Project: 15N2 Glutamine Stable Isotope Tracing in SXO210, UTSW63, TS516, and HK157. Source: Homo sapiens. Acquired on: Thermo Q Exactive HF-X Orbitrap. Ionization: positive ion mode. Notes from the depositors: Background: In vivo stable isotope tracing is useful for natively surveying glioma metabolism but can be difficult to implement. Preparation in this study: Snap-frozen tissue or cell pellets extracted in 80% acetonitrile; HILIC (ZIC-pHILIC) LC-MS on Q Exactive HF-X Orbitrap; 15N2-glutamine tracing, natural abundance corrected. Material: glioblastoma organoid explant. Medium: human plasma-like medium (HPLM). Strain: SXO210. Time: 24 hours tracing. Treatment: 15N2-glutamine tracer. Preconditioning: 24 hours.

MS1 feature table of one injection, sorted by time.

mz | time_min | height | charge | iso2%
212.037 | 2.11 | 1.4e5 | - | -
94.065 | 2.11 | 1.4e5 | - | -
336.192 | 2.11 | 1.3e5 | - | -
240.231 | 2.12 | 5.4e5 | - | -
419.314 | 2.12 | 1.7e5 | - | -
460.325 | 2.12 | 1.6e5 | - | -
426.341 | 2.12 | 1.4e5 | - | -
424.361 | 2.12 | 1.0e5 | - | -
291.153 | 2.12 | 8.8e4 | - | -
466.327 | 2.14 | 4.5e5 | - | -
258.242 | 2.14 | 2.1e5 | - | -
482.323 | 2.14 | 1.6e5 | - | -
82.052 | 2.14 | 1.6e5 | - | -
209.012 | 2.14 | 1.5e5 | - | -
180.174 | 2.14 | 1.4e5 | - | -
168.068 | 2.14 | 1.4e5 | - | -
254.247 | 2.14 | 9.7e4 | - | -
202.107 | 2.16 | 6.6e5 | - | -
442.351 | 2.16 | 5.7e5 | 1 | -
198.184 | 2.16 | 5.1e5 | - | -
89.071 | 2.16 | 3.9e5 | - | -
266.172 | 2.16 | 3.7e5 | - | -
212.099 | 2.16 | 3.2e5 | - | -
438.296 | 2.16 | 3.1e5 | - | -
272.185 | 2.16 | 2.9e5 | - | -
208.169 | 2.16 | 2.3e5 | - | -
274.164 | 2.16 | 2.1e5 | - | -
314.146 | 2.16 | 1.6e5 | - | -
81.070 | 2.16 | 1.6e5 | - | -
220.190 | 2.16 | 1.4e5 | - | -
324.164 | 2.16 | 1.2e5 | - | -
213.094 | 2.16 | 1.1e5 | - | -
104.070 | 2.18 | 7.4e5 | - | -
444.366 | 2.18 | 3.2e5 | - | -
100.112 | 2.18 | 2.7e5 | - | -
332.217 | 2.18 | 2.6e5 | - | -
174.112 | 2.18 | 2.5e5 | - | -
780.551 | 2.18 | 2.0e5 | - | -
246.206 | 2.18 | 1.9e5 | - | -
464.312 | 2.18 | 1.9e5 | - | -
176.127 | 2.18 | 1.8e5 | - | -
809.586 | 2.18 | 1.7e5 | - | -
551.630 | 2.18 | 1.6e5 | - | -
248.058 | 2.18 | 1.2e5 | - | -
213.112 | 2.18 | 1.1e5 | - | -
377.228 | 2.20 | 2.5e5 | - | -
192.122 | 2.22 | 5.5e5 | - | -
159.112 | 2.22 | 4.5e5 | - | -
74.097 | 2.22 | 3.2e5 | - | -
441.331 | 2.22 | 2.6e5 | - | -
190.143 | 2.22 | 2.6e5 | - | -
748.525 | 2.22 | 2.1e5 | - | -
155.118 | 2.22 | 1.1e5 | - | -
163.050 | 2.24 | 2.3e5 | - | -
446.118 | 2.24 | 1.6e5 | - | -
139.988 | 2.24 | 1.4e5 | - | -
160.097 | 2.24 | 9.7e4 | - | -
416.336 | 2.26 | 6.3e5 | 1 | -
116.070 | 2.26 | 4.6e5 | - | -
414.320 | 2.26 | 3.6e5 | - | -
394.175 | 2.26 | 2.7e5 | - | -
201.086 | 2.26 | 2.5e5 | - | -
271.177 | 2.26 | 2.4e5 | - | -
106.086 | 2.26 | 2.1e5 | - | -
463.145 | 2.26 | 2.0e5 | - | -
112.075 | 2.26 | 1.8e5 | - | -
227.138 | 2.26 | 1.0e5 | - | -
388.392 | 2.28 | 2.4e5 | - | -
235.120 | 2.28 | 2.3e5 | - | -
215.256 | 2.30 | 6.0e5 | - | -
178.107 | 2.30 | 4.6e5 | - | -
209.041 | 2.30 | 3.6e5 | - | -
273.191 | 2.30 | 2.5e5 | - | -
72.044 | 2.30 | 2.4e5 | - | -
232.117 | 2.30 | 1.9e5 | - | -
115.075 | 2.30 | 1.5e5 | - | -
774.540 | 2.30 | 1.4e5 | - | -
332.444 | 2.31 | 7.2e5 | - | -
83.081 | 2.31 | 6.1e5 | - | -
374.340 | 2.31 | 5.3e5 | - | -
332.352 | 2.31 | 3.0e5 | - | -
84.044 | 2.31 | 2.4e5 | - | -
87.055 | 2.31 | 2.3e5 | - | -
131.117 | 2.31 | 1.9e5 | - | -
380.173 | 2.31 | 1.8e5 | - | -
228.122 | 2.31 | 1.7e5 | - | -
200.089 | 2.31 | 1.6e5 | - | -
332.282 | 2.33 | 3.1e5 | - | -
194.117 | 2.33 | 2.0e5 | - | -
154.086 | 2.35 | 7.1e5 | - | -
470.367 | 2.35 | 2.5e5 | - | -
223.063 | 2.35 | 1.4e5 | - | -
194.153 | 2.35 | 1.3e5 | - | -
400.377 | 2.37 | 4.3e5 | - | -
83.082 | 2.37 | 4.2e5 | - | -
127.086 | 2.37 | 3.8e5 | - | -
241.271 | 2.37 | 3.0e5 | - | -
212.037 | 2.37 | 2.0e5 | - | -
72.493 | 2.37 | 1.9e5 | - | -
123.079 | 2.37 | 1.8e5 | - | -
341.396 | 2.39 | 4.2e5 | - | -
78.955 | 2.39 | 3.9e5 | - | -
330.315 | 2.39 | 3.1e5 | - | -
96.044 | 2.39 | 2.6e5 | - | -
112.895 | 2.39 | 1.5e5 | - | -
165.113 | 2.41 | 5.0e5 | - | -
110.071 | 2.41 | 1.7e5 | - | -
186.123 | 2.43 | 3.7e5 | - | -
300.468 | 2.43 | 3.5e5 | - | -
77.834 | 2.43 | 1.7e5 | - | -
77.880 | 2.43 | 1.7e5 | - | -
333.447 | 2.43 | 1.5e5 | - | -
346.309 | 2.45 | 4.5e5 | - | -
313.365 | 2.45 | 3.7e5 | - | -
134.117 | 2.45 | 3.1e5 | - | -
564.301 | 2.45 | 2.2e5 | - | -
77.891 | 2.45 | 1.6e5 | - | -
304.283 | 2.47 | 4.9e5 | - | -
116.107 | 2.47 | 2.7e5 | - | -
144.927 | 2.47 | 1.9e5 | - | -
225.280 | 2.49 | 6.7e5 | - | -
304.343 | 2.49 | 3.1e5 | - | -
305.204 | 2.49 | 2.2e5 | - | -
207.017 | 2.50 | 6.0e5 | - | -
304.270 | 2.50 | 4.5e5 | - | -
332.220 | 2.50 | 4.0e5 | - | -
213.240 | 2.50 | 4.0e5 | - | -
221.084 | 2.50 | 2.9e5 | - | -
187.126 | 2.50 | 2.5e5 | - | -
304.329 | 2.52 | 5.3e5 | - | -
81.045 | 2.52 | 1.6e5 | - | -
302.283 | 2.54 | 4.8e5 | - | -
148.093 | 2.54 | 4.0e5 | - | -
94.929 | 2.54 | 3.6e5 | - | -
344.227 | 2.54 | 3.5e5 | - | -
214.098 | 2.54 | 3.4e5 | - | -
84.064 | 2.54 | 2.7e5 | - | -
89.079 | 2.54 | 2.7e5 | - | -
112.895 | 2.54 | 2.3e5 | - | -
402.178 | 2.54 | 1.9e5 | - | -
134.096 | 2.54 | 1.7e5 | - | -
76.074 | 2.56 | 5.0e5 | - | -
100.112 | 2.56 | 2.5e5 | - | -
429.087 | 2.56 | 2.4e5 | - | -
76.324 | 2.56 | 2.1e5 | - | -
348.324 | 2.56 | 1.8e5 | - | -
283.175 | 2.58 | 4.6e5 | - | -
213.093 | 2.58 | 2.2e5 | - | -
84.081 | 2.58 | 2.0e5 | - | -
248.058 | 2.58 | 1.8e5 | - | -
304.267 | 2.60 | 3.4e5 | - | -
148.063 | 2.60 | 2.4e5 | - | -
178.986 | 2.60 | 1.9e5 | - | -
304.315 | 2.62 | 6.4e5 | - | -
245.135 | 2.62 | 4.3e5 | - | -
305.313 | 2.62 | 3.8e5 | - | -
109.076 | 2.62 | 3.7e5 | - | -
303.046 | 2.62 | 3.6e5 | - | -
194.997 | 2.62 | 2.2e5 | - | -
89.071 | 2.62 | 2.1e5 | - | -
396.330 | 2.62 | 1.9e5 | - | -
148.130 | 2.64 | 3.4e5 | - | -
85.052 | 2.64 | 2.8e5 | - | -
280.120 | 2.64 | 1.8e5 | - | -
243.098 | 2.66 | 2.2e5 | - | -
129.065 | 2.66 | 1.3e5 | - | -
134.117 | 2.68 | 2.8e5 | - | -
212.099 | 2.68 | 2.7e5 | - | -
74.097 | 2.68 | 2.2e5 | - | -
454.242 | 2.69 | 4.5e5 | - | -
155.154 | 2.69 | 3.8e5 | - | -
228.126 | 2.69 | 2.9e5 | - | -
304.331 | 2.69 | 2.8e5 | - | -
96.922 | 2.69 | 2.8e5 | - | -
160.901 | 2.69 | 2.7e5 | - | -
313.142 | 2.69 | 2.6e5 | - | -
131.117 | 2.69 | 1.2e5 | - | -
86.060 | 2.71 | 6.1e5 | - | -
372.346 | 2.71 | 5.4e5 | - | -
104.107 | 2.71 | 4.8e5 | - | -
304.322 | 2.71 | 4.2e5 | - | -
212.100 | 2.71 | 3.6e5 | - | -
307.309 | 2.71 | 3.1e5 | - | -
101.071 | 2.71 | 2.9e5 | - | -
704.513 | 2.71 | 2.7e5 | - | -
212.164 | 2.71 | 2.7e5 | - | -
304.279 | 2.71 | 2.4e5 | - | -
76.039 | 2.71 | 2.3e5 | - | -
87.055 | 2.71 | 2.2e5 | - | -
354.408 | 2.71 | 2.2e5 | - | -
80.049 | 2.71 | 1.9e5 | - | -
110.071 | 2.71 | 1.4e5 | - | -
112.075 | 2.73 | 6.2e5 | - | -
253.190 | 2.73 | 3.5e5 | - | -
172.152 | 2.73 | 2.6e5 | - | -
212.088 | 2.73 | 2.6e5 | - | -
353.351 | 2.73 | 1.8e5 | - | -
213.094 | 2.73 | 1.8e5 | - | -
836.540 | 2.73 | 1.6e5 | - | -
400.341 | 2.75 | 2.9e5 | - | -
